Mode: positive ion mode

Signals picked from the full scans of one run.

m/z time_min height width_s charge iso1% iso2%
939.962 3.34 1.6e4 6 - - -
766.852 3.34 1.1e4 3 - - -
830.593 3.34 9.7e3 3 - - -
651.209 3.34 9.0e3 4 - - -
857.479 3.34 7.7e3 3 - - -
712.224 3.34 6.8e3 2 - - -
714.903 3.34 5.8e3 3 - - -
857.674 3.34 5.4e3 3 - - -
714.726 3.34 6.9e3 4 - - -
664.614 3.34 6.5e3 3 - - -
750.461 3.35 2.7e4 2 1 36 9
858.410 3.35 6.8e3 2 - - -
576.375 3.35 6.5e3 2 - - -
849.758 3.35 6.2e3 2 - - -
940.413 3.35 5.5e3 5 - - -
939.850 3.35 1.5e4 5 - - -
772.441 3.35 8.9e3 3 1 41 -
592.367 3.35 6.0e3 2 1 40 -
469.779 3.35 6.0e3 2 - - -
846.069 3.36 2.7e4 3 - - -
536.281 3.36 2.5e4 2 2 62 -
940.070 3.36 1.6e4 5 - - -
467.300 3.36 9.7e3 2 2 40 -
276.041 3.36 1.3e4 2 - - -
940.294 3.36 8.2e3 5 - - -
254.060 3.36 6.7e3 3 - - -
641.253 3.37 7.1e3 2 3 86 -
942.393 3.37 1.2e4 2 1 46 28
998.758 3.37 8.0e3 3 - - -
594.298 3.37 6.3e3 3 2 85 -
594.545 3.37 6.2e3 3 2 54 -
942.880 3.38 7.6e3 3 2 72 -
489.315 3.38 1.1e4 2 2 49 -
726.915 3.39 5.9e3 2 2 53 -
656.158 3.39 5.9e3 2 - - -
830.360 3.39 1.2e4 3 - - -
922.514 3.39 8.5e3 2 - - -
830.672 3.39 8.4e3 4 - - -
819.690 3.39 5.9e3 2 2 71 -
655.958 3.39 5.6e3 2 - - -
425.396 3.40 4.9e4 2 - - -
429.184 3.40 1.3e4 2 - - -
411.192 3.40 1.3e4 2 1 22 -
754.965 3.40 1.2e4 3 - - -
425.561 3.40 9.8e3 1 - - -
871.348 3.40 9.7e3 1 - - -
427.395 3.40 6.6e3 2 - - -
922.842 3.40 5.8e3 3 - - -
755.149 3.41 9.3e3 3 - - -
922.392 3.41 7.1e3 4 - - -
991.192 3.42 1.7e4 6 - - -
513.805 3.42 7.0e3 2 2 44 -
991.444 3.42 1.4e4 3 - - -
511.327 3.42 1.2e4 2 2 54 -
881.222 3.42 8.5e3 3 - - -
387.137 3.42 6.9e3 2 - - -
236.999 3.42 5.5e3 8 - - -
203.063 3.43 1.4e4 3 - - -
758.426 3.43 6.4e3 3 - - -
805.384 3.43 8.0e3 3 - - -
805.193 3.43 8.0e3 2 - - -
805.593 3.43 7.3e3 3 - - -
842.600 3.43 5.8e3 2 - - -
805.785 3.43 5.3e3 3 - - -
637.867 3.44 5.8e3 2 1 38 -
218.148 3.44 5.6e3 7 - - -
411.171 3.45 2.1e4 2 1 17 41
535.817 3.45 7.9e3 2 - - -
433.153 3.45 5.5e3 2 - - -
533.339 3.45 1.3e4 2 2 52 -
638.356 3.45 7.7e3 3 - - -
255.945 3.46 1.3e4 11 - - -
750.460 3.47 1.0e4 2 - - -
241.114 3.47 7.9e3 3 - - -
124.086 3.47 5.3e3 37 - - -
329.183 3.47 1.1e4 2 - - -
555.355 3.48 1.5e4 2 - - -
304.247 3.48 1.1e4 2 - - -
723.867 3.48 6.6e3 3 - - -
573.280 3.48 5.4e3 2 - - -
775.432 3.48 9.2e3 2 - - -
775.570 3.48 7.5e3 2 - - -
732.449 3.48 6.1e3 3 - - -
229.139 3.49 5.9e3 4 - - -
255.942 3.49 1.2e4 2 - - -
579.843 3.50 8.2e3 2 2 52 -
577.363 3.51 1.4e4 3 2 67 -
331.206 3.51 1.0e4 3 1 18 -
760.581 3.51 5.8e3 15 - - -
279.093 3.52 5.0e4 2 1 15 -
298.039 3.52 3.8e4 1 - - -
316.050 3.52 1.7e4 2 - - -
188.918 3.52 1.3e4 2 - - -
318.876 3.52 1.3e4 2 - - -
231.907 3.52 1.1e4 70 - - -
101.949 3.52 9.9e3 61 - - -
273.953 3.52 7.6e3 30 - - -
599.380 3.53 1.5e4 2 2 55 -
601.855 3.53 6.9e3 2 2 67 -
171.150 3.54 6.4e4 2 1 10 -
193.130 3.54 6.9e3 2 - - -
712.048 3.55 2.4e4 2 3 111 -
847.959 3.55 1.4e4 2 2 59 -
847.711 3.55 7.0e3 2 - - -
678.575 3.56 1.6e4 2 - - -
678.773 3.56 1.5e4 2 - - -
621.393 3.56 1.4e4 2 2 53 -
848.220 3.56 1.2e4 2 - - -
678.976 3.56 9.7e3 2 - - -
678.370 3.56 8.5e3 2 1 47 -
623.868 3.56 6.7e3 2 2 51 -
648.768 3.56 7.4e3 2 2 66 -
359.141 3.57 3.0e4 2 1 23 6
779.405 3.57 7.6e3 2 3 109 -
255.942 3.57 1.3e4 4 - - -
643.407 3.58 1.3e4 2 2 60 -
645.883 3.58 5.8e3 2 2 67 -
373.159 3.60 4.2e4 2 1 19 -
291.206 3.60 1.4e4 2 - - -
725.840 3.60 6.1e3 2 - - -
695.881 3.60 4.3e4 2 2 74 -
476.907 3.60 2.4e4 2 3 80 -
714.857 3.60 1.9e4 2 2 70 -
706.872 3.60 1.8e4 2 2 81 -
613.342 3.60 1.3e4 2 2 56 -
665.417 3.60 1.3e4 2 2 58 -
165.045 3.60 6.8e3 31 - - -
667.893 3.60 5.8e3 2 2 62 -
236.168 3.61 5.9e3 3 - - -
720.452 3.62 1.6e4 4 1 35 12
272.936 3.62 8.6e3 3 - - -
149.059 3.62 1.7e4 2 - - -
430.331 3.62 1.6e4 2 1 29 -
687.429 3.62 1.1e4 2 2 70 -
118.064 3.62 9.8e3 68 - - -
576.373 3.62 7.0e3 4 - - -
742.430 3.62 6.3e3 3 - - -
656.315 3.62 5.9e3 2 - - -
646.577 3.63 3.4e4 2 2 42 -
646.322 3.63 2.6e4 2 2 97 -
862.425 3.63 7.1e3 3 - - -
465.948 3.63 6.1e3 2 3 61 -
464.298 3.63 5.9e3 2 3 73 -
656.066 3.63 5.9e3 3 2 55 -
646.826 3.63 2.6e4 3 - - -
197.172 3.63 1.2e4 206 - - -
861.426 3.63 1.0e4 3 3 134 -
312.151 3.63 5.7e3 2 - - -
478.977 3.64 9.1e3 2 3 73 -
480.622 3.64 7.2e3 2 3 74 -
736.401 3.64 7.2e3 2 - - -
736.146 3.64 5.5e3 2 2 123 -
711.926 3.64 5.4e3 2 2 64 -
709.442 3.65 9.8e3 3 2 74 -
788.931 3.65 7.7e3 2 - - -
789.183 3.65 7.2e3 2 - - -
331.206 3.65 5.5e3 2 - - -
126.990 3.66 5.4e3 3 - - -
731.461 3.66 9.8e3 2 2 85 -
495.300 3.66 8.6e3 2 3 73 -
97.992 3.67 5.1e4 128 - - -
198.185 3.67 3.8e4 197 - - -
493.654 3.67 1.0e4 3 3 75 -
82.014 3.67 6.7e3 126 - - -
558.361 3.68 1.0e4 2 1 28 -
753.469 3.68 8.9e3 2 2 69 -
885.079 3.68 8.0e3 2 - - -
711.397 3.68 7.4e3 3 2 89 -
177.952 3.68 5.9e3 12 - - -
737.401 3.68 1.4e4 2 - - -
255.945 3.68 1.3e4 11 - - -
884.681 3.68 1.3e4 2 - - -
508.326 3.68 1.2e4 2 3 80 -
884.881 3.68 1.1e4 2 - - -
737.235 3.68 1.0e4 3 3 105 -
272.933 3.68 1.0e4 37 - - -
884.481 3.68 9.9e3 2 1 24 -
580.342 3.68 6.5e3 2 - - -
509.977 3.69 8.4e3 2 3 92 -
142.976 3.70 3.7e4 103 - - -
523.002 3.70 1.3e4 2 3 85 -
524.653 3.70 1.2e4 2 3 74 -
593.331 3.71 5.8e3 3 - - -
156.041 3.71 9.2e3 129 - - -
537.679 3.72 1.5e4 2 3 88 -
539.324 3.72 1.1e4 2 3 84 -
797.499 3.72 8.1e3 2 2 72 -
218.151 3.72 5.8e3 14 - - -
857.791 3.72 5.7e3 2 - - -
595.350 3.73 9.2e3 2 1 34 -
591.318 3.73 7.1e3 2 1 40 -
236.999 3.73 6.3e3 15 - - -
272.200 3.74 1.7e4 2 - - -
552.354 3.74 1.6e4 2 3 83 -
554.003 3.74 1.4e4 2 3 59 -
552.685 3.74 1.4e4 2 - - -
820.010 3.74 6.0e3 2 - - -
337.226 3.74 1.1e4 2 - - -
255.942 3.75 1.3e4 6 - - -
126.994 3.75 5.5e3 7 - - -
